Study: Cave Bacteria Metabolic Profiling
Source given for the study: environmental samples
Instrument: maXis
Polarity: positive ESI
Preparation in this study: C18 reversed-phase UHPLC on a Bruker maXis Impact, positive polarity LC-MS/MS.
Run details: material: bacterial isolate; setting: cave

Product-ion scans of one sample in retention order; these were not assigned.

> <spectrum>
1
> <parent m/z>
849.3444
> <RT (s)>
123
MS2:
229.155/100
231.097/28
242.149/19
245.076/41
262.102/36
346.123/23
358.159/21
475.165/42
588.248/27
849.346/42

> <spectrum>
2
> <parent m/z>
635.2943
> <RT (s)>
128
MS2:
147.077/11
181.097/15
215.139/13
244.129/76
244.165/12
267.115/13
328.165/12
341.181/100
342.183/22
392.163/15

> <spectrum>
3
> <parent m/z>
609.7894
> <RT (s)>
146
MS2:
167.081/5
195.076/5
196.061/7
213.088/5
215.140/100
216.142/10
217.135/11
244.166/27
277.085/10
488.285/9

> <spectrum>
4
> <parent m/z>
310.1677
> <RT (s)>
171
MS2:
84.082/20
104.054/17
120.081/45
129.102/27
130.087/42
147.113/51
217.134/41
226.156/17
244.166/100
245.169/19

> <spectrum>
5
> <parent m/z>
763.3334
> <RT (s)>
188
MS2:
217.133/22
226.155/21
229.155/44
244.166/91
276.055/23
314.171/31
345.111/30
373.106/23
699.335/57
763.333/100

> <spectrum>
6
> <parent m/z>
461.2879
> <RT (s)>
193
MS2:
110.071/23
169.134/25
178.135/8
197.129/16
223.156/19
251.151/14
263.139/100
264.142/19
360.192/56
361.195/16

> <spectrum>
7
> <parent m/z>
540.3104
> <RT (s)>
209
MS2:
141.103/12
155.119/17
183.113/15
183.150/16
200.141/69
211.145/14
215.140/100
216.143/11
308.198/15
409.245/11

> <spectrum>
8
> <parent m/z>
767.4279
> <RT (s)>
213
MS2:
183.150/42
211.144/54
212.103/61
229.155/44
244.129/100
245.116/29
326.207/34
328.223/57
440.249/41
539.318/61

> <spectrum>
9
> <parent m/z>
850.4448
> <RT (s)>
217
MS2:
201.139/37
229.134/28
230.114/43
257.129/69
349.224/23
411.202/34
593.343/27
621.340/56
622.342/21
850.445/100

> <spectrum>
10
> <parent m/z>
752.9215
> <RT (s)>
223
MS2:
215.140/100
216.142/14
226.119/25
229.155/25
316.186/12
340.162/40
425.250/12
453.245/28
638.349/20
653.361/24

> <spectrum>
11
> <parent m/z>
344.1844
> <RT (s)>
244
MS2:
84.085/43
110.073/100
116.074/39
120.057/33
120.080/29
136.076/28
146.062/36
172.007/33
178.138/40
218.139/32

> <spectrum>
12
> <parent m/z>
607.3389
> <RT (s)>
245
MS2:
155.083/23
183.151/52
185.167/25
213.090/22
217.135/36
229.156/36
230.115/100
245.129/26
337.226/24
365.219/26

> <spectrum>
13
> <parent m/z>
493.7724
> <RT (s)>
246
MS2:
116.071/82
136.077/100
155.083/86
183.150/71
217.134/61
235.145/55
245.130/48
252.136/27
337.225/62
399.203/28

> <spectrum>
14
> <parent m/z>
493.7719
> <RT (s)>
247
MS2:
116.071/92
136.076/100
155.082/79
183.149/61
217.134/75
229.155/44
235.145/54
245.128/63
337.223/65
399.201/38

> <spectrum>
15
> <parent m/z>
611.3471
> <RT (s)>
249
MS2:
120.081/8
169.134/15
197.129/27
245.114/100
246.117/11
296.196/25
342.181/16
395.265/11
455.265/13
583.323/17

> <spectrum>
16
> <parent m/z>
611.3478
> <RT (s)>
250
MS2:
120.081/11
169.134/16
197.129/36
245.114/100
246.117/12
296.197/25
342.181/18
395.265/13
455.264/12
583.323/16

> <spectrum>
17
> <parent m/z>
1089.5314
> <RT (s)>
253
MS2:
229.154/24
233.128/30
261.123/72
376.185/100
453.206/39
454.194/47
600.274/47
601.264/54
713.359/28
714.349/43

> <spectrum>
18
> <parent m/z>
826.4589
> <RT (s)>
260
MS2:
227.103/48
229.154/38
230.114/37
244.130/31
245.124/26
296.197/32
344.181/100
583.322/57
584.322/26
725.415/28

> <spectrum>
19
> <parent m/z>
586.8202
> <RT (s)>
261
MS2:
116.071/13
120.081/14
183.150/51
184.152/14
211.143/32
229.155/29
231.123/100
232.127/17
259.118/40
326.206/19

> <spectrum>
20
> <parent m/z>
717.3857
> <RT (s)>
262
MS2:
169.134/28
245.114/100
310.139/18
342.180/18
381.212/27
409.207/46
455.265/16
508.276/34
583.322/41
584.327/13

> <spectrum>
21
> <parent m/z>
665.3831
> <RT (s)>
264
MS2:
183.148/8
195.113/8
213.086/8
229.154/77
244.129/10
312.187/9
326.207/100
327.210/16
341.181/9
455.211/11

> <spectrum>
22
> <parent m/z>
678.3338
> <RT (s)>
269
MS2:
116.071/10
183.149/52
211.144/48
229.154/17
258.062/20
325.140/100
326.143/18
326.206/25
353.135/40
354.136/11

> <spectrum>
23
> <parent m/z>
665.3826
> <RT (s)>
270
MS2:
199.108/11
227.103/11
229.155/65
230.158/9
244.128/10
268.200/11
326.206/100
327.211/16
344.181/12
583.322/8

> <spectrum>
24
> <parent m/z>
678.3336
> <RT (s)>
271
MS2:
116.071/11
183.149/57
211.144/49
212.146/9
229.154/13
258.062/18
325.140/100
326.143/16
326.207/22
353.135/51

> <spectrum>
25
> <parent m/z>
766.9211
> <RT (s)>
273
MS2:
169.133/52
199.108/25
227.102/43
310.139/30
344.181/70
381.212/57
409.207/100
480.279/28
508.274/66
583.321/70

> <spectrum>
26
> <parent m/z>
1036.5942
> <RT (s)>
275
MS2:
199.107/13
227.102/32
229.118/7
342.181/8
344.181/100
345.185/23
583.322/27
584.326/8
926.493/23
927.499/18

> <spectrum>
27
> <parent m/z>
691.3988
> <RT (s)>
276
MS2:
183.150/90
199.107/73
211.143/100
227.101/79
229.154/67
245.130/76
250.118/57
342.181/62
344.180/91
583.322/97

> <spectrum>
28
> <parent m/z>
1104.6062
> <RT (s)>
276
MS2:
200.140/20
227.102/21
244.128/15
245.115/16
344.181/100
583.319/22
926.493/27
990.543/27
991.042/44
991.540/29

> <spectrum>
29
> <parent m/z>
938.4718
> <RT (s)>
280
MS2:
213.122/8
229.154/11
244.130/11
245.113/11
326.206/11
344.181/16
351.180/17
583.328/9
595.303/10
938.473/100

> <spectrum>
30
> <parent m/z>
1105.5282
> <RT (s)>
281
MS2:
230.110/5
244.128/4
245.111/6
326.207/3
344.182/7
365.220/3
583.328/3
1084.552/7
1085.552/5
1105.530/100

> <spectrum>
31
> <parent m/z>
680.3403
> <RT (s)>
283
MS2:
116.070/33
120.081/22
183.148/30
211.144/44
229.153/64
326.207/20
327.144/100
328.147/32
353.227/21
355.141/45

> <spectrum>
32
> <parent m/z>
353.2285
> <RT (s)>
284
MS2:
84.084/21
102.042/21
110.071/26
120.084/28
129.102/29
167.083/22
168.065/21
185.077/32
219.036/34
353.227/100

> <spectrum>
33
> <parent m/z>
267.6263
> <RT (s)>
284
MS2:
110.070/58
129.100/9
140.050/13
167.060/100
168.062/12
185.068/53
186.077/12
195.056/11
209.105/12
262.131/8

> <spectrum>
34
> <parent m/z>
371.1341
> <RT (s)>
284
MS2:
95.014/100
108.057/15
146.033/65
159.062/17
186.101/16
231.123/42
240.040/22
242.057/16
257.069/38
371.135/95

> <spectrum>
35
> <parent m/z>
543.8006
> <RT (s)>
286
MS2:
116.071/77
120.055/25
183.148/30
229.154/100
233.139/71
245.127/24
252.076/27
261.134/43
353.230/45
505.250/26

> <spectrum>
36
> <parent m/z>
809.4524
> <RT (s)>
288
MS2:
192.136/15
229.154/38
244.127/100
293.184/17
326.205/37
419.260/19
428.209/15
548.319/36
791.441/39
792.443/21

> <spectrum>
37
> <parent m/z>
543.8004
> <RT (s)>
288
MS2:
116.071/56
136.076/70
183.149/96
192.140/44
213.086/58
217.130/56
229.154/100
245.127/48
312.156/42
353.229/53

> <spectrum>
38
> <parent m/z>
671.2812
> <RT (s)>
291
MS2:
116.072/26
229.154/76
252.077/96
253.076/21
278.090/100
296.100/65
297.106/20
326.201/20
425.127/37
598.238/21

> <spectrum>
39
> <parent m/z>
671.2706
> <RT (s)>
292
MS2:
110.068/11
116.070/10
120.082/9
183.150/10
229.154/26
245.124/10
252.075/13
278.093/11
598.238/10
671.268/100

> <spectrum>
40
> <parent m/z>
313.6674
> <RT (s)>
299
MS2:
110.071/23
116.072/25
163.059/19
175.059/15
188.045/63
205.074/13
206.056/28
231.124/27
273.133/100
274.137/23

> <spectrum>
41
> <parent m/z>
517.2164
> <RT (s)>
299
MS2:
187.059/7
221.106/8
231.124/7
257.104/18
261.078/8
275.114/8
289.068/10
307.080/9
374.159/100
375.165/26

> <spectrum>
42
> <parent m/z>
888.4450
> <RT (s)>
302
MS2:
155.082/11
229.153/54
286.175/22
337.221/9
344.176/7
359.159/30
360.156/8
383.227/100
384.229/25
506.226/9

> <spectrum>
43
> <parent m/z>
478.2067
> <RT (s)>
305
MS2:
105.034/100
116.069/22
212.128/24
231.123/44
250.061/17
267.087/16
268.071/28
335.148/76
336.152/18
478.207/55

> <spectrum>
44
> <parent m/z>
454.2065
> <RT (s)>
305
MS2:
110.071/16
129.101/7
167.062/8
185.069/11
212.080/18
213.065/20
280.144/100
281.148/19
298.188/7
308.136/12

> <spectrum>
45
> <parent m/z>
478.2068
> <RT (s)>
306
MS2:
105.033/100
116.071/18
212.127/27
231.123/36
250.064/11
267.087/13
268.070/36
335.150/73
336.154/17
478.208/52

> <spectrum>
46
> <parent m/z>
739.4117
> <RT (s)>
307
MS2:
120.080/15
183.146/29
229.154/100
230.155/12
236.137/22
273.133/77
301.127/56
302.134/19
398.180/26
439.288/15

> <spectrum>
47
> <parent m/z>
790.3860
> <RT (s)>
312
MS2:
120.081/17
129.099/18
136.077/21
186.129/19
229.155/31
230.117/17
298.140/18
342.177/18
481.245/19
790.385/100

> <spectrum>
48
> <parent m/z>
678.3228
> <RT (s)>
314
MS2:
183.149/76
211.144/68
229.154/17
240.040/14
258.050/33
325.129/100
326.132/17
326.208/23
353.123/71
354.126/15

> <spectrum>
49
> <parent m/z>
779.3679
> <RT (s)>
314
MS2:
226.117/12
229.153/4
280.144/53
281.146/12
308.139/100
309.141/21
310.141/3
355.157/4
472.237/13
473.246/3

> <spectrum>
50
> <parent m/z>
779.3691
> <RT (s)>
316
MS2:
226.119/9
280.143/100
281.146/14
294.121/4
308.138/94
309.140/25
344.187/5
355.159/8
472.239/17
473.241/9

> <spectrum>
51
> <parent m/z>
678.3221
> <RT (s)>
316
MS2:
116.071/26
183.150/83
211.142/55
212.153/26
240.038/30
325.129/100
326.132/28
326.204/51
327.217/27
353.122/80

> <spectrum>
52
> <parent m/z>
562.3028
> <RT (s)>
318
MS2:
120.081/60
217.132/78
226.115/37
245.127/100
295.166/63
326.171/37
344.181/48
392.219/46
455.259/40
486.272/45

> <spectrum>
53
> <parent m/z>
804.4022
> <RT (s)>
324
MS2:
129.102/4
183.146/4
230.115/4
367.257/4
410.196/4
429.187/4
463.192/5
662.285/4
802.409/12
804.401/100

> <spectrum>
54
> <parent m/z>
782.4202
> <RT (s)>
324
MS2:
110.072/10
116.071/11
187.071/15
229.152/10
230.117/9
397.153/12
596.256/10
765.412/11
780.427/12
782.422/100

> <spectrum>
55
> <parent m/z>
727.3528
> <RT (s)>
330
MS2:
183.149/46
211.144/46
229.154/11
307.082/11
326.206/23
327.208/9
374.158/100
375.164/31
402.156/35
403.157/12

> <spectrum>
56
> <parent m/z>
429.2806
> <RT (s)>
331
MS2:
105.074/22
120.085/17
129.104/30
133.066/39
134.068/27
157.084/17
226.124/17
291.767/17
387.236/27
429.279/100

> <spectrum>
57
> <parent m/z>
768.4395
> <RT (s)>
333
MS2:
136.075/19
173.130/25
183.148/17
215.141/19
229.154/23
244.129/31
438.215/23
650.335/18
726.300/21
768.438/100

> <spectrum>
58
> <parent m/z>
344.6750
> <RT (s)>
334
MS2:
105.034/33
116.071/27
120.086/14
166.123/16
202.108/11
250.061/35
267.086/11
268.071/40
335.149/100
336.151/25

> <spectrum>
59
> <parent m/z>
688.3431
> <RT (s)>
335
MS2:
183.148/74
211.143/58
250.062/15
268.072/29
326.207/18
335.149/100
336.151/25
363.143/68
364.147/18
460.196/15

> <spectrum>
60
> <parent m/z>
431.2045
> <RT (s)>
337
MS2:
105.072/19
111.045/16
130.066/15
133.065/100
134.069/22
185.095/14
195.051/19
238.098/27
266.090/15
352.196/15

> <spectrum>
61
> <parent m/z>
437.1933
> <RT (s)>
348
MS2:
106.066/14
110.060/14
110.076/15
119.087/15
157.073/19
201.120/16
217.077/17
303.115/33
364.196/16
437.189/100

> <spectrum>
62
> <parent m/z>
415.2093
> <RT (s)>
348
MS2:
107.085/34
110.074/17
119.085/100
120.090/18
135.079/19
203.107/20
209.111/15
251.153/25
374.098/15
411.247/15

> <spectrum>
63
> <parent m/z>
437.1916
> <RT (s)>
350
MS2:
96.005/6
110.073/9
126.028/6
129.099/7
189.047/6
257.103/7
259.093/7
303.119/31
329.184/10
437.191/100

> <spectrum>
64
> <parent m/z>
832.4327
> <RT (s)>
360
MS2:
122.059/9
199.110/10
226.135/8
229.161/10
284.778/7
328.125/7
364.206/10
473.210/9
830.436/9
832.433/100

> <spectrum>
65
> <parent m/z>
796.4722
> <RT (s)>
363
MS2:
437.193/8
438.198/7
549.346/6
596.359/14
597.373/6
679.368/7
739.321/9
778.469/10
794.469/10
796.471/100

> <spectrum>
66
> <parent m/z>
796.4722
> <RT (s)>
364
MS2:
191.182/7
215.131/8
369.240/8
437.189/8
468.270/7
678.358/14
695.379/9
711.932/9
794.479/7
796.471/100

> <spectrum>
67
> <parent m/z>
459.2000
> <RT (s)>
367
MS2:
167.061/14
185.072/20
186.087/10
195.054/11
213.064/17
248.114/10
266.128/100
267.133/31
294.120/10
295.128/11

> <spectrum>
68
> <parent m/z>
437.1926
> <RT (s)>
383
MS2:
102.056/11
129.102/14
167.059/21
186.080/15
190.057/11
235.149/16
270.893/13
280.140/27
303.122/17
437.191/100

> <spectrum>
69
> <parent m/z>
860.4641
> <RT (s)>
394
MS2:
85.084/2
234.120/2
322.206/2
359.251/2
364.260/2
365.217/2
432.316/3
490.239/2
858.473/6
860.463/100

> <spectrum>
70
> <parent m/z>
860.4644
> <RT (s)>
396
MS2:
117.054/2
182.102/2
230.109/5
437.213/2
519.242/5
537.258/2
649.080/2
718.353/3
858.472/10
860.465/100

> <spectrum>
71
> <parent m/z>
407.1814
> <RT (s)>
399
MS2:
105.068/9
132.080/7
136.087/7
190.120/7
191.097/7
296.148/11
300.191/8
309.165/9
331.206/7
407.182/100

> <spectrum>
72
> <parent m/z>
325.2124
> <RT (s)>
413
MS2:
98.042/15
103.052/13
141.023/12
167.096/11
168.006/18
173.154/11
199.107/11
234.062/11
256.088/11
325.214/100

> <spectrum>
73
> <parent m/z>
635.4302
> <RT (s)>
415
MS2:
160.917/3
233.066/4
249.182/3
279.187/3
325.218/3
365.133/6
366.146/4
382.072/3
554.123/3
635.433/100

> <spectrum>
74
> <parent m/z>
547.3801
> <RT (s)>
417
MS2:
120.082/1
235.122/1
270.099/1
285.002/1
314.828/1
357.197/1
445.725/1
489.852/1
545.560/1
547.380/100

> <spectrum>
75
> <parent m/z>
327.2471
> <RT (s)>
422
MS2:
81.069/53
91.054/100
91.073/57
115.078/55
129.099/47
149.023/76
155.019/66
169.124/45
204.233/46
325.211/95

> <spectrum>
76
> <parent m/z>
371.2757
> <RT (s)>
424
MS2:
109.101/13
152.115/10
175.053/10
179.145/10
247.972/11
266.998/15
325.219/10
327.224/17
328.231/19
371.276/100

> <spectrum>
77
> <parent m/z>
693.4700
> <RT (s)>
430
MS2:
133.088/5
167.147/3
244.137/3
277.219/4
395.136/3
406.259/3
547.098/3
622.047/3
691.409/4
693.472/100

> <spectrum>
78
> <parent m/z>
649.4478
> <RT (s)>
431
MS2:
87.046/2
127.061/1
191.048/2
203.107/2
244.130/4
272.974/2
303.152/2
388.228/2
604.821/2
649.447/100

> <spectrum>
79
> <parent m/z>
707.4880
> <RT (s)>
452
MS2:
77.950/2
80.058/2
125.115/2
327.228/3
343.226/2
403.297/2
479.276/2
622.025/2
695.311/2
707.489/100

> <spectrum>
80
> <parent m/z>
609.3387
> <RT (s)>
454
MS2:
291.224/1
311.257/2
313.212/2
314.215/2
321.237/3
322.251/1
327.228/6
328.231/4
329.239/2
609.338/100

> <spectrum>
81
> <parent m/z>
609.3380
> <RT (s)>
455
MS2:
249.160/4
252.130/4
291.224/6
292.225/4
294.169/4
316.117/4
327.227/13
328.231/8
329.250/4
609.337/100

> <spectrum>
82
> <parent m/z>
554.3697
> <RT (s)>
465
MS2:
117.090/8
174.038/6
229.153/12
244.135/7
308.151/10
313.202/8
331.211/8
447.293/16
505.340/8
554.372/100

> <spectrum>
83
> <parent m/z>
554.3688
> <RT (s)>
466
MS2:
116.075/11
123.043/12
244.138/15
301.148/18
326.208/22
372.255/12
389.246/13
505.335/34
552.348/12
554.370/100

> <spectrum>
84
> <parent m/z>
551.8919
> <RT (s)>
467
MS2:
186.129/34
229.156/61
290.136/36
326.207/100
389.246/47
422.673/33
440.230/40
447.288/32
448.291/32
550.337/32

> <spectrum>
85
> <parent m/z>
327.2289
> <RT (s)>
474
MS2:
97.064/13
97.099/11
109.101/17
121.106/13
157.123/12
172.995/12
191.881/10
285.174/12
304.187/11
327.230/100

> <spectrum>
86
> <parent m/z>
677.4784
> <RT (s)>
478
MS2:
262.187/7
285.169/7
305.245/10
346.782/8
349.228/13
350.271/10
351.249/48
407.259/9
461.287/7
677.476/100

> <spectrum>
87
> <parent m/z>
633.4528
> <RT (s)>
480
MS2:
89.062/3
113.065/4
309.205/3
327.228/7
329.246/3
334.078/3
351.248/7
352.251/4
389.251/3
633.453/100

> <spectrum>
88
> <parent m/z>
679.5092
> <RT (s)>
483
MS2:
305.245/14
306.247/4
349.268/6
350.277/5
350.291/3
350.302/7
351.250/100
352.253/20
353.259/3
677.475/10

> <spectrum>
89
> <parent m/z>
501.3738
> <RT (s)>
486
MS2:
136.094/2
211.087/4
218.125/3
289.311/2
305.147/3
375.187/2
401.690/2
498.280/12
499.285/3
501.375/100

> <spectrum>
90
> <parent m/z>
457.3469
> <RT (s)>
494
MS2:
121.040/4
121.088/4
124.971/5
153.129/4
156.993/4
196.166/4
202.077/5
301.130/4
341.979/4
457.347/100

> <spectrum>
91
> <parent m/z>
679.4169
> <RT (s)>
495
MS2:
163.111/1
267.125/2
268.127/2
305.243/2
321.235/1
323.184/2
324.186/2
351.248/6
373.232/1
679.416/100

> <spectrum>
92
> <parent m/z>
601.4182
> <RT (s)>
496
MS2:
163.113/34
219.173/21
267.121/100
323.184/87
324.186/49
327.226/24
389.250/32
415.174/23
447.294/42
527.312/20

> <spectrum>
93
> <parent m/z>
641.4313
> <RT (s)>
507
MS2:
175.140/8
255.268/8
328.229/9
337.110/9
353.261/11
355.217/11
357.248/9
365.135/9
447.292/12
641.430/100

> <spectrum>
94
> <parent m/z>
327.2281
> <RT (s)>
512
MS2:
121.103/13
138.137/11
150.129/14
181.175/12
201.208/13
202.858/11
247.240/15
281.140/11
325.211/32
327.227/100

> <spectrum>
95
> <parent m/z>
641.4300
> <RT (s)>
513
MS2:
186.132/16
269.100/16
327.226/20
332.254/100
365.136/22
389.253/29
447.286/21
563.369/17
639.397/27
641.431/66

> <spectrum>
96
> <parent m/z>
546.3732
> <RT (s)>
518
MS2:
89.062/11
93.070/11
225.072/15
351.250/12
432.231/20
434.243/36
435.253/18
543.370/17
544.380/12
546.373/100

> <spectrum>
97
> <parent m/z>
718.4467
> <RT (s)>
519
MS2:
334.162/6
486.282/7
546.304/11
598.409/6
656.406/6
658.425/17
659.434/7
715.448/6
716.442/10
718.448/100

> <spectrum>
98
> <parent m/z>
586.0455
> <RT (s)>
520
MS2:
171.062/16
317.188/24
318.184/18
335.188/15
413.239/14
421.254/100
422.256/42
455.978/15
558.015/68
586.045/37

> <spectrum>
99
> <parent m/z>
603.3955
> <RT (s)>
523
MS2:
304.191/13
325.214/20
327.229/16
361.206/13
387.254/18
389.203/13
409.274/16
491.261/13
543.377/19
603.394/100

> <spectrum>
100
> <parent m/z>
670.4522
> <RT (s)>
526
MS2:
117.091/14
305.243/11
308.149/10
327.211/11
343.218/11
447.285/15
505.331/11
622.022/11
667.397/11
670.455/100

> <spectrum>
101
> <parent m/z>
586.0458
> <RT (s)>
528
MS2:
81.073/19
121.088/20
264.122/19
285.120/15
301.139/20
349.963/17
475.993/24
558.013/100
559.018/29
586.048/43

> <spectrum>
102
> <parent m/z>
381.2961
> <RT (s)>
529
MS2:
95.083/57
97.103/44
109.101/100
110.073/42
121.062/42
214.251/97
303.302/50
338.340/86
363.311/41
381.294/48

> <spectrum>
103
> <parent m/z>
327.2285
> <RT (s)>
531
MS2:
81.073/16
93.072/14
95.086/21
121.103/11
284.297/11
285.224/15
312.329/12
325.217/16
325.307/13
327.229/100

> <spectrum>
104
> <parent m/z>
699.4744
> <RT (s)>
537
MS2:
175.129/5
389.245/15
441.162/5
503.316/5
506.381/6
507.445/5
563.375/5
621.402/5
641.449/5
699.471/100

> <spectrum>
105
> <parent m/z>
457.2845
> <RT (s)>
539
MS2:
178.125/14
244.898/14
275.262/15
289.095/29
290.102/18
345.161/77
346.167/19
401.222/100
402.226/17
403.197/18

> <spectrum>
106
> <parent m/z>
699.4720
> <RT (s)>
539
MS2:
117.091/11
237.105/7
337.176/9
389.244/7
390.257/7
447.295/8
564.363/7
622.403/8
643.430/8
699.475/100

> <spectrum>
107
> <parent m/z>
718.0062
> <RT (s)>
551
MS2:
99.077/49
117.091/61
157.119/45
233.175/44
389.249/95
447.288/100
448.297/43
505.334/84
564.384/40
679.454/44

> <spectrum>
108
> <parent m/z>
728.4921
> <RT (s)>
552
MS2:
117.093/19
140.069/11
166.129/9
175.134/10
265.249/10
311.109/10
505.328/14
621.415/10
621.427/10
728.492/100

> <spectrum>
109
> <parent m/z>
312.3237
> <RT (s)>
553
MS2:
87.071/9
96.052/9
130.124/11
142.080/7
153.112/8
187.150/7
237.179/7
256.264/8
310.308/26
312.324/100

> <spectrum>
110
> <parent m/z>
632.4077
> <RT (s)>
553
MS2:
167.115/26
169.045/22
218.152/31
248.127/38
266.137/77
293.169/100
294.175/30
460.255/21
630.373/27
632.411/88

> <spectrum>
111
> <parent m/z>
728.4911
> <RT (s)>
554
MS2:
117.093/24
175.130/33
260.163/31
288.156/22
306.171/44
307.172/21
366.191/39
389.248/30
621.428/20
728.492/100

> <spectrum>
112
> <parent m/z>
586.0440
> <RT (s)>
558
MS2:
393.966/16
413.971/9
455.999/21
475.989/9
496.000/11
540.025/9
558.013/100
559.011/31
560.012/15
586.046/34

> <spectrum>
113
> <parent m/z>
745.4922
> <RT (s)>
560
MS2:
289.107/15
447.298/15
467.314/15
505.322/17
663.483/31
664.494/21
685.473/68
686.474/38
687.470/16
745.490/100

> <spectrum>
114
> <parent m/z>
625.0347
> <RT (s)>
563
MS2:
393.968/3
413.974/2
455.984/2
475.991/3
477.987/5
540.003/11
541.007/3
558.014/3
622.028/100
623.030/32

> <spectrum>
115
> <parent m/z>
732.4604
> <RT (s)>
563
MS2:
87.046/30
108.087/34
157.123/45
186.121/26
190.899/25
233.175/35
306.170/30
672.439/26
729.481/26
732.461/100

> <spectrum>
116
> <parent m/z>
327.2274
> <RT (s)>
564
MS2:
97.066/14
97.105/10
109.101/16
121.099/17
200.115/10
204.125/11
226.144/11
284.292/36
285.292/17
327.228/100

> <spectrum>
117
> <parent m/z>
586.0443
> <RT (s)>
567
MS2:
296.184/8
373.963/8
391.966/9
393.965/15
413.253/8
417.256/8
475.989/20
558.015/100
559.015/15
586.046/21

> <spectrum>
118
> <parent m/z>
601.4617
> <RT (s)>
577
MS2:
80.054/1
137.134/1
183.155/2
190.131/1
301.138/2
327.225/2
445.300/2
495.994/1
532.398/1
601.462/100
